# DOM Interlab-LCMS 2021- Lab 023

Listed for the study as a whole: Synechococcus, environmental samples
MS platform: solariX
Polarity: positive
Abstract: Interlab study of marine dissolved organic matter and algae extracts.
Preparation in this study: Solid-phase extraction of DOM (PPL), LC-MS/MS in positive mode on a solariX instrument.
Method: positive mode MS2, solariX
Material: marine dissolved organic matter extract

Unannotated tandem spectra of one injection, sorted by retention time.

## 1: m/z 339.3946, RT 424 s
mass = np.array([170.0987, 203.1079, 235.1343, 275.1617, 280.1561, 307.1308, 320.1148, 321.0991, 321.1352, 321.1465, 322.1304, 322.1669, 323.1145, 324.1699, 325.1734, 337.1414, 337.1778, 337.2221])
rel = np.array([10, 60, 22, 11, 15, 12, 15, 11, 11, 15, 20, 20, 14, 100, 13, 23, 23, 18])

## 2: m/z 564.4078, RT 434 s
mass = np.array([177.1132, 188.1219, 348.2191, 365.1731, 388.1623, 393.1679, 396.1678, 397.1516, 407.1360, 409.1515, 410.1464, 424.1993, 437.1470, 455.1574, 469.1370, 547.3355, 548.3389, 549.3416])
rel = np.array([6, 6, 8, 4, 4, 4, 4, 6, 5, 3, 4, 6, 7, 7, 5, 100, 30, 5])

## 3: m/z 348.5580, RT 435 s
mass = np.array([174.1097, 176.9698, 217.0542, 319.1306, 331.1196, 331.1303, 332.1147, 346.2033])
rel = np.array([40, 30, 79, 35, 31, 38, 36, 100])

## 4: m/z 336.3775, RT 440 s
mass = np.array([168.1096, 229.1236, 273.1137, 303.1355, 305.1150, 307.1306, 318.1354, 319.1306, 320.1149, 320.1508, 321.1353, 321.1463, 334.1668, 334.2032, 334.2395])
rel = np.array([52, 21, 22, 25, 22, 23, 29, 29, 33, 25, 27, 32, 33, 100, 21])

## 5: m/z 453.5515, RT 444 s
mass = np.array([151.1162, 227.1753, 322.2509, 323.2542, 435.3357, 436.3391])
rel = np.array([58, 10, 33, 6, 100, 25])

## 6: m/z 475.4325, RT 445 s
mass = np.array([176.9699, 209.1660, 322.2509, 323.2542, 393.1564, 413.1468, 435.3355, 439.1265, 439.1629, 454.3497, 455.2050, 455.3460, 459.1788, 473.1949])
rel = np.array([2, 5, 17, 7, 2, 2, 100, 2, 4, 3, 3, 3, 2, 3])

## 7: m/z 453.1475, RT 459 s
mass = np.array([151.1162, 389.1253, 391.1412, 407.1358, 417.1208, 417.1571, 419.1360, 421.1516, 426.1419, 433.1523, 434.1479, 435.1311, 435.1674, 435.3355, 436.1628, 437.1468, 451.1738, 451.2102])
rel = np.array([47, 39, 38, 51, 37, 57, 75, 39, 40, 46, 43, 59, 59, 72, 36, 100, 61, 65])

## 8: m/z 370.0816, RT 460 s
mass = np.array([176.9698, 233.1186, 277.1089, 305.1039, 323.1144, 333.1352, 335.1143, 337.0940, 337.1301, 338.1253, 351.1095, 351.1460, 352.1413, 353.1252, 354.1213, 368.1363, 368.1728, 368.2088])
rel = np.array([45, 45, 46, 49, 65, 63, 69, 51, 63, 53, 45, 67, 62, 76, 45, 66, 76, 100])

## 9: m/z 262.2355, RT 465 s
mass = np.array([173.1084, 199.0878, 202.0623, 216.1144, 217.0984, 218.1018, 220.0730, 221.0763, 234.1251, 235.1284, 244.1095])
rel = np.array([8, 4, 15, 8, 72, 10, 100, 10, 54, 7, 6])

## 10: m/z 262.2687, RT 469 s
mass = np.array([172.1342, 173.1083, 176.9698, 202.0624, 213.1133, 216.1145, 217.0985, 220.0730, 234.1251, 239.1041])
rel = np.array([9, 12, 10, 13, 11, 11, 100, 90, 44, 16])

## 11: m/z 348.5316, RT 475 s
mass = np.array([174.1097, 176.9698, 245.1188, 287.1296, 316.1926, 317.8968, 319.1308, 331.1311, 331.1562, 332.1508, 333.1352, 333.1464, 346.2037, 346.2394])
rel = np.array([76, 35, 31, 40, 100, 34, 47, 33, 30, 40, 46, 32, 42, 45])

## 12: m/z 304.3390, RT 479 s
mass = np.array([152.0782, 182.1187, 183.1220])
rel = np.array([5, 100, 10])

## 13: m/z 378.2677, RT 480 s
mass = np.array([182.1186, 304.1562, 305.1597, 315.1246, 317.1403, 333.1354, 343.1194, 345.1353, 347.1257, 349.1414, 361.1302, 361.1415, 362.1620, 363.1458, 376.1776, 376.2141, 376.2505, 378.2659])
rel = np.array([100, 16, 5, 5, 6, 7, 5, 6, 7, 5, 10, 5, 5, 9, 5, 14, 16, 5])

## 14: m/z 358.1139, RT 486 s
mass = np.array([176.9698, 279.1242, 302.2131, 303.2166, 321.0987, 321.1352, 323.1143, 323.1508, 325.1302, 339.1457, 341.1251, 356.2086])
rel = np.array([4, 4, 100, 23, 4, 7, 4, 4, 5, 7, 5, 4])

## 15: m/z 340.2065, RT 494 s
mass = np.array([155.1076, 170.0890, 175.1128, 202.1239, 203.1079, 207.1392, 230.1190, 234.1502, 235.1343, 251.1868, 262.1453, 279.1245, 280.1560, 294.1718, 295.1751, 308.1511, 321.1352, 338.1618])
rel = np.array([7, 7, 15, 9, 50, 12, 9, 8, 19, 7, 23, 7, 8, 100, 18, 19, 7, 6])

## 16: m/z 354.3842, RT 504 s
mass = np.array([155.1076, 175.1128, 177.0969, 202.1238, 203.1079, 207.1392, 230.1189, 233.1186, 234.1503, 235.1343, 245.1187, 262.1454, 263.1487, 290.1404, 294.1718, 295.1751, 322.1668, 323.1702])
rel = np.array([5, 6, 14, 4, 25, 6, 7, 4, 4, 15, 4, 27, 4, 6, 100, 18, 19, 4])

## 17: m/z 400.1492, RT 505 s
mass = np.array([207.1392, 230.1190, 257.1512, 294.1717, 323.1143, 335.1147, 335.1508, 337.1301, 349.1303, 353.1253, 363.1460, 365.1253, 365.1616, 367.1408, 381.1202, 381.1564, 383.1359, 383.1723])
rel = np.array([60, 100, 48, 73, 37, 45, 43, 39, 43, 42, 65, 50, 56, 81, 39, 68, 54, 43])

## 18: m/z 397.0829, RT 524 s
mass = np.array([279.2447, 297.2555, 298.2588, 333.1353, 335.1146, 335.1508, 349.1302, 361.1304, 363.1461, 365.1255, 365.1618, 377.1254, 377.1616, 379.1410, 379.1772, 381.1200, 381.1567, 395.1725])
rel = np.array([19, 100, 17, 20, 16, 18, 26, 19, 34, 18, 17, 18, 17, 39, 19, 17, 42, 23])

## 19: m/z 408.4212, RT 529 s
mass = np.array([329.1403, 343.1560, 345.1352, 347.1508, 361.1303, 363.1462, 373.1303, 375.1460, 377.1255, 389.1253, 389.1616, 390.2217, 391.1410, 391.1774, 391.2251, 392.2187, 393.1201, 393.1568])
rel = np.array([19, 20, 23, 27, 27, 20, 24, 55, 20, 21, 29, 100, 48, 39, 33, 33, 23, 63])

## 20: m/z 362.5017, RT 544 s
mass = np.array([176.9698, 181.0954, 257.1186, 273.1502, 283.1344, 299.1296, 301.1452, 315.1246, 319.1561, 329.1404, 333.1099, 343.1561, 345.1353, 345.1715, 347.1145, 347.1510])
rel = np.array([49, 65, 43, 52, 47, 54, 49, 52, 55, 65, 47, 53, 95, 59, 45, 100])

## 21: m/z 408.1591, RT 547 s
mass = np.array([329.1404, 343.1561, 345.1354, 347.1509, 357.1352, 361.1302, 361.1666, 363.1460, 371.1514, 373.1669, 375.1460, 389.1253, 389.1616, 391.1410, 391.1773, 393.1204, 393.1567, 393.1933])
rel = np.array([31, 39, 34, 45, 30, 65, 30, 35, 31, 41, 67, 35, 54, 80, 64, 37, 100, 35])

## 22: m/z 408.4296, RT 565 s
mass = np.array([204.1165, 331.1194, 332.9536, 333.1353, 343.1559, 345.1718, 347.1509, 361.1303, 361.1666, 363.1462, 373.1667, 375.1462, 379.1408, 389.1617, 391.1410, 391.1775, 393.1567, 393.1931])
rel = np.array([65, 30, 92, 34, 31, 34, 41, 43, 34, 40, 42, 66, 31, 56, 66, 82, 100, 42])

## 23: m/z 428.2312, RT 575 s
mass = np.array([363.1458, 365.1618, 367.1772, 377.1252, 379.1410, 381.1202, 391.1775, 393.1567, 393.1933, 395.1360, 395.1724, 397.1517, 409.1517, 409.1882, 411.1674, 413.1467, 413.1832, 426.1785])
rel = np.array([41, 36, 42, 44, 36, 38, 43, 79, 38, 58, 59, 35, 93, 50, 100, 47, 37, 55])

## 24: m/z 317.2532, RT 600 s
mass = np.array([159.0356, 176.9698, 183.1026, 201.1133, 225.1135, 255.1242, 285.1349, 293.1400, 302.0439, 303.0473, 315.1794])
rel = np.array([11, 7, 16, 32, 9, 7, 8, 8, 100, 11, 9])

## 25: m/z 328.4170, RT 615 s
mass = np.array([158.1185, 159.1219, 164.1253, 176.1292, 177.1326, 249.1136, 277.1087, 293.1401, 295.1193, 310.2395, 311.1508, 311.2235, 312.2269])
rel = np.array([100, 10, 24, 39, 2, 2, 2, 2, 3, 9, 2, 55, 11])

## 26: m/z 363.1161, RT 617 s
mass = np.array([164.1253, 176.9698, 287.1294, 299.1658, 301.1454, 311.2235, 313.2754, 315.1245, 315.1617, 319.1559, 328.2502, 329.1401, 345.1353, 345.1718, 347.1511, 347.1871, 349.1666, 361.1671])
rel = np.array([11, 2, 3, 2, 3, 11, 3, 3, 2, 3, 100, 3, 2, 4, 5, 3, 3, 3])

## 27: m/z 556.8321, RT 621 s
mass = np.array([237.2227, 255.2334, 311.2600, 313.2756, 314.2789, 329.2706, 330.2740, 331.2863, 332.2896, 521.2049, 521.2407, 523.1843, 523.2202, 537.2758, 539.2152, 539.2916, 541.1957, 541.2317])
rel = np.array([9, 7, 13, 100, 17, 14, 5, 24, 6, 10, 5, 6, 9, 6, 8, 8, 6, 5])

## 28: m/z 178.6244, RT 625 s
mass = np.array([163.1128, 176.9698])
rel = np.array([100, 99])

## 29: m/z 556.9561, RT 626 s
mass = np.array([178.1004, 179.1038, 180.0975, 311.2599, 313.2756, 314.2789, 329.2704, 331.2862, 332.2895, 507.1889, 521.2052, 521.2404, 523.1841, 523.2209, 539.2159, 539.2914, 540.2958, 541.2311])
rel = np.array([5, 4, 9, 8, 100, 21, 11, 23, 5, 4, 4, 4, 5, 4, 5, 10, 3, 3])

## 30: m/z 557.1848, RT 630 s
mass = np.array([199.0977, 199.1340, 225.1499, 239.2384, 313.2756, 314.2789, 329.2708, 331.2863, 332.2896, 423.1679, 509.1687, 521.2051, 523.2208, 539.1788, 539.2153, 539.2915, 554.4083, 555.4115])
rel = np.array([7, 3, 3, 3, 100, 19, 3, 25, 5, 3, 3, 4, 5, 3, 4, 8, 4, 8])

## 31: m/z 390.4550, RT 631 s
mass = np.array([176.9698, 195.1111, 313.2756, 315.1246, 315.1610, 329.1403, 329.1767, 339.1458, 343.1561, 353.1618, 357.1354, 357.1718, 361.1307, 361.1665, 373.1668, 373.2028, 375.1461, 375.1826])
rel = np.array([21, 40, 100, 22, 25, 23, 22, 25, 35, 22, 24, 25, 25, 23, 36, 22, 34, 44])

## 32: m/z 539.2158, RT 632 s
mass = np.array([239.2384, 257.2491, 313.2756, 489.2148, 491.1937, 503.1940, 503.2300, 505.1734, 505.2096, 505.2462, 507.1886, 519.2255, 521.2045, 521.2412, 523.1844, 523.2203, 523.2565, 525.2001])
rel = np.array([71, 32, 100, 27, 28, 27, 29, 33, 56, 29, 41, 28, 52, 36, 31, 49, 27, 29])

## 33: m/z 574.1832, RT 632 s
mass = np.array([176.9698, 313.2756, 314.2789, 329.2706, 331.2862, 332.2896, 537.2000, 537.2361, 539.2166, 539.2914, 540.2946, 555.2094, 557.2056, 572.2369])
rel = np.array([3, 51, 11, 4, 100, 20, 4, 6, 4, 24, 6, 3, 3, 4])

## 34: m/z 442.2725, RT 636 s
mass = np.array([175.1339, 233.1761, 391.1410, 393.1565, 395.1359, 395.1725, 405.1931, 407.1723, 409.1518, 409.1880, 423.1674, 423.2037, 425.1466, 425.1829, 425.3133, 426.3167, 427.1623, 427.1988])
rel = np.array([54, 33, 13, 18, 12, 15, 14, 23, 21, 22, 20, 16, 12, 23, 100, 23, 15, 16])

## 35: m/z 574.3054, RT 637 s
mass = np.array([175.1339, 176.9698, 233.1761, 313.2755, 314.2789, 331.2862, 332.2895, 425.3134, 539.2155, 539.2913, 540.2949, 541.2114, 541.2464, 557.3014, 559.2205])
rel = np.array([3, 3, 4, 43, 7, 100, 19, 4, 3, 21, 7, 3, 3, 4, 3])

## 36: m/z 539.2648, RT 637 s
mass = np.array([239.2384, 257.2491, 313.2756, 331.2863, 489.1777, 491.1942, 503.2305, 505.1733, 505.2099, 505.2461, 507.1891, 507.2250, 521.2045, 521.2413, 523.1841, 523.2202, 525.2005, 525.2354])
rel = np.array([100, 38, 66, 74, 30, 32, 29, 26, 48, 27, 33, 42, 47, 31, 28, 53, 26, 27])

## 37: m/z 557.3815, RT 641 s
mass = np.array([239.2384, 289.2949, 290.2981, 313.2756, 314.2789, 331.2862, 332.2896, 539.2914, 540.2949])
rel = np.array([3, 100, 3, 92, 18, 23, 5, 7, 2])

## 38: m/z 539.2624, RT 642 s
mass = np.array([239.2384, 257.2490, 313.2755, 491.1940, 503.1942, 503.2301, 505.2096, 505.2458, 507.1891, 507.2254, 521.2044, 521.2411, 523.1842, 523.2203, 523.2567, 525.1994, 525.2354, 537.4164])
rel = np.array([61, 25, 100, 21, 17, 16, 28, 18, 23, 16, 20, 26, 15, 22, 14, 14, 16, 37])

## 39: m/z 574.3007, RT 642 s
mass = np.array([176.9698, 313.2756, 314.2789, 331.2862, 332.2896, 539.2915, 540.2948, 557.3021, 559.2218, 559.2573])
rel = np.array([2, 70, 10, 100, 24, 25, 8, 3, 2, 2])

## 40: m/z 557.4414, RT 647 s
mass = np.array([239.2383, 313.2755, 314.2789, 331.2863, 332.2896, 539.2915, 540.2949])
rel = np.array([3, 100, 19, 24, 5, 8, 2])

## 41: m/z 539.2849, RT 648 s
mass = np.array([180.0994, 191.0020, 239.2383, 240.2417, 257.2490, 265.0391, 313.2756, 489.1783, 491.1933, 503.1944, 503.2302, 505.2101, 507.1894, 507.2250, 521.2048, 521.2406, 523.2203, 539.2915])
rel = np.array([3, 3, 15, 3, 9, 4, 10, 3, 3, 3, 3, 5, 4, 3, 4, 4, 5, 100])

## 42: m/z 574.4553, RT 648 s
mass = np.array([313.2756, 314.2789, 331.2862, 332.2895, 539.2915, 540.2949, 557.3024])
rel = np.array([49, 8, 100, 19, 21, 7, 4])

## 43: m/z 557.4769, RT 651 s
mass = np.array([239.2384, 270.2811, 288.2915, 289.2980, 313.2756, 314.2790, 331.2863, 332.2897, 539.2916, 540.2950])
rel = np.array([3, 3, 98, 5, 100, 20, 24, 5, 8, 2])

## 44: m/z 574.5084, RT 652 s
mass = np.array([288.2915, 313.2756, 314.2789, 331.2862, 332.2896, 539.2916, 540.2949, 557.3019])
rel = np.array([5, 50, 9, 100, 21, 22, 6, 4])

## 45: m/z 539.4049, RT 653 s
mass = np.array([180.0994, 191.0020, 239.2383, 240.2417, 257.2490, 265.0392, 313.2755, 314.2789, 355.2863, 491.1940, 503.2301, 505.2098, 505.2457, 507.1891, 507.2247, 521.2045, 521.2408, 523.2204])
rel = np.array([19, 22, 100, 20, 53, 21, 89, 29, 18, 20, 22, 29, 19, 25, 19, 21, 20, 28])

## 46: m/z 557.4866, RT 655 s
mass = np.array([239.2383, 244.2650, 313.2755, 314.2789, 331.2863, 332.2896, 539.2914, 540.2948])
rel = np.array([4, 3, 100, 20, 26, 5, 8, 2])

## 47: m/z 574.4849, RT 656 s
mass = np.array([313.2756, 314.2789, 331.2862, 332.2896, 539.2915, 540.2950, 557.3021])
rel = np.array([50, 9, 100, 20, 23, 7, 3])

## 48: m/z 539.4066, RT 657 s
mass = np.array([180.0994, 191.0020, 239.2384, 240.2418, 257.2490, 265.0393, 313.2755, 332.2896, 491.1939, 493.2099, 503.2304, 505.2098, 505.2456, 507.1889, 507.2252, 521.2044, 521.2411, 523.2203])
rel = np.array([18, 22, 100, 19, 52, 17, 82, 21, 15, 14, 16, 24, 18, 18, 18, 17, 16, 22])

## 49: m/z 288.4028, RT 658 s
mass = np.array([150.8220, 176.9698, 193.1235, 209.1548, 223.1342, 237.1134, 241.1084, 257.2491, 268.2651, 269.2684, 286.2758])
rel = np.array([6, 5, 5, 5, 5, 5, 6, 13, 100, 27, 29])

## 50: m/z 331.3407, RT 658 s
mass = np.array([157.0869, 176.9697, 239.2383, 253.1085, 257.1398, 257.2491, 268.2651, 283.1194, 288.2914, 289.2948, 313.1817, 313.2756, 314.2789, 315.1610])
rel = np.array([6, 5, 5, 9, 9, 6, 15, 6, 100, 15, 7, 74, 13, 5])

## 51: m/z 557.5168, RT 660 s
mass = np.array([239.2384, 313.2755, 314.2789, 331.2863, 332.2896, 539.2914, 540.2948])
rel = np.array([3, 100, 20, 27, 5, 8, 2])

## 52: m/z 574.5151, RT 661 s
mass = np.array([313.2756, 314.2789, 331.2862, 332.2896, 539.2915, 540.2950, 557.3020])
rel = np.array([58, 13, 100, 22, 23, 7, 3])

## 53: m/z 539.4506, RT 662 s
mass = np.array([180.0994, 191.0020, 239.2384, 240.2417, 257.2490, 265.0392, 313.2755, 314.2790, 331.2862, 355.2864, 489.2144, 503.2304, 505.2097, 507.1892, 507.2253, 521.2049, 521.2411, 523.2204])
rel = np.array([18, 18, 100, 18, 48, 19, 59, 64, 90, 13, 13, 14, 18, 13, 15, 15, 14, 16])

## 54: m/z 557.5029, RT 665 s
mass = np.array([213.1134, 239.2384, 313.2755, 314.2789, 331.2863, 332.2896, 539.2916, 540.2949, 555.3306])
rel = np.array([6, 3, 100, 20, 26, 5, 13, 2, 2])

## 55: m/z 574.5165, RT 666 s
mass = np.array([213.1134, 313.2756, 314.2788, 331.2862, 332.2896, 539.2916, 540.2949, 557.3023])
rel = np.array([4, 48, 9, 100, 21, 25, 7, 3])

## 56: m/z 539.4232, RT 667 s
mass = np.array([180.0994, 191.0020, 239.2384, 240.2417, 257.2491, 265.0392, 313.2755, 314.2790, 331.2862, 489.2146, 491.1936, 503.2301, 505.2097, 505.2461, 507.1889, 507.2249, 521.2411, 523.2205])
rel = np.array([13, 18, 78, 12, 30, 13, 46, 21, 100, 10, 13, 14, 17, 13, 12, 12, 14, 19])

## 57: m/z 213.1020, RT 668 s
mass = np.array([151.1127, 153.0919, 159.1177, 161.0971, 165.1284, 176.9698, 177.1285, 179.1076, 181.0869, 183.1391, 195.1391, 211.1342])
rel = np.array([83, 88, 44, 52, 89, 40, 51, 62, 64, 100, 60, 55])

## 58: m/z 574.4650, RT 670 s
mass = np.array([313.2756, 314.2789, 318.1931, 331.2863, 332.2896, 343.2975, 407.2089, 539.2915, 540.2950, 557.3022, 572.3978])
rel = np.array([48, 8, 2, 100, 19, 3, 2, 23, 6, 3, 3])

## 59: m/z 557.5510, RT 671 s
mass = np.array([239.2383, 313.2756, 314.2789, 331.2863, 332.2896, 539.2915])
rel = np.array([3, 100, 21, 30, 6, 7])

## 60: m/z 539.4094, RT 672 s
mass = np.array([180.0994, 191.0020, 239.2383, 240.2417, 257.2490, 265.0392, 313.2756, 331.2863, 489.2145, 491.1937, 503.2305, 505.2092, 505.2462, 507.2253, 521.2408, 523.2206, 523.2562, 525.2363])
rel = np.array([11, 13, 56, 11, 23, 11, 38, 100, 11, 11, 13, 14, 14, 15, 17, 15, 11, 10])
